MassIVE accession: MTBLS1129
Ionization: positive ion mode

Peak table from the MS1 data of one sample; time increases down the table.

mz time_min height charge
475.411 6.48 4.3e3 -
260.658 6.49 1.2e4 2
566.314 6.49 3.3e3 1
530.324 6.50 1.4e4 1
426.566 6.50 1.2e4 -
372.345 6.50 6.0e3 1
280.099 6.51 9.4e3 -
338.346 6.51 8.9e3 -
101.950 6.51 7.3e3 -
231.907 6.51 6.8e3 -
151.035 6.51 6.0e3 -
77.038 6.51 2.9e3 -
204.890 6.51 2.7e3 -
448.340 6.52 5.2e3 -
572.369 6.52 9.5e3 1
260.133 6.52 3.2e3 -
400.304 6.53 5.4e3 -
169.045 6.53 3.5e3 -
468.309 6.53 2.9e3 -
305.662 6.53 2.4e3 2
363.319 6.53 5.1e3 1
302.222 6.53 3.4e3 -
788.617 6.54 2.6e3 -
273.917 6.54 3.1e3 -
300.991 6.55 8.3e3 1
574.313 6.55 5.1e3 1
413.272 6.55 2.7e3 -
281.158 6.55 8.6e3 -
522.590 6.55 2.6e3 -
406.266 6.56 8.9e3 -
301.140 6.56 8.4e3 -
399.177 6.56 6.4e3 -
790.554 6.56 3.1e3 1
383.406 6.56 2.5e3 -
411.093 6.56 1.9e4 1
371.100 6.56 2.8e3 -
355.067 6.57 2.5e3 -
510.354 6.59 1.6e4 1
274.656 6.59 3.1e3 2
129.979 6.59 2.6e3 -
217.104 6.61 5.1e3 -
702.500 6.61 2.9e3 -
466.326 6.61 2.5e3 -
824.538 6.61 3.5e3 1
257.975 6.61 2.6e3 -
452.374 6.62 7.2e3 1
343.194 6.62 6.3e3 1
503.261 6.62 4.1e3 -
658.474 6.62 3.7e3 1
305.247 6.62 3.1e3 1
251.636 6.62 4.1e3 -
486.294 6.62 4.0e3 1
251.632 6.63 3.8e3 -
459.219 6.63 3.0e3 -
260.116 6.63 2.8e3 2
326.378 6.63 1.4e4 1
273.663 6.63 5.7e3 2
502.260 6.63 2.8e3 -
530.359 6.63 2.7e3 -
614.446 6.64 3.8e3 1
780.514 6.64 6.7e3 1
293.662 6.64 4.9e3 2
506.360 6.65 4.5e3 1
319.196 6.65 3.8e3 -
255.942 6.65 1.1e4 -
248.117 6.66 5.0e3 2
217.101 6.66 4.9e3 -
570.422 6.66 3.7e3 -
253.629 6.66 3.0e3 -
440.409 6.66 7.6e3 1
736.481 6.67 8.7e3 1
414.356 6.67 7.6e3 1
297.240 6.67 5.0e3 -
341.265 6.67 3.5e3 -
413.269 6.67 3.3e3 -
274.653 6.68 1.0e4 2
766.528 6.68 5.1e3 1
594.305 6.68 3.7e3 1
692.458 6.70 8.6e3 1
309.278 6.70 1.2e4 1
172.111 6.70 2.9e3 -
343.223 6.71 9.3e3 1
151.096 6.71 8.4e3 -
722.504 6.71 6.8e3 1
389.221 6.71 4.5e3 1
267.250 6.71 3.5e3 -
366.320 6.71 3.1e3 1
394.350 6.72 5.6e3 1
345.194 6.72 3.3e3 1
228.233 6.72 1.1e4 -
330.245 6.72 5.5e3 1
678.478 6.73 9.9e3 1
256.954 6.73 3.0e3 -
399.266 6.73 2.7e3 -
217.104 6.74 5.9e3 -
452.313 6.74 4.1e3 -
255.942 6.74 1.1e4 -
648.434 6.74 6.7e3 1
634.453 6.75 1.2e4 1
360.361 6.75 7.8e3 1
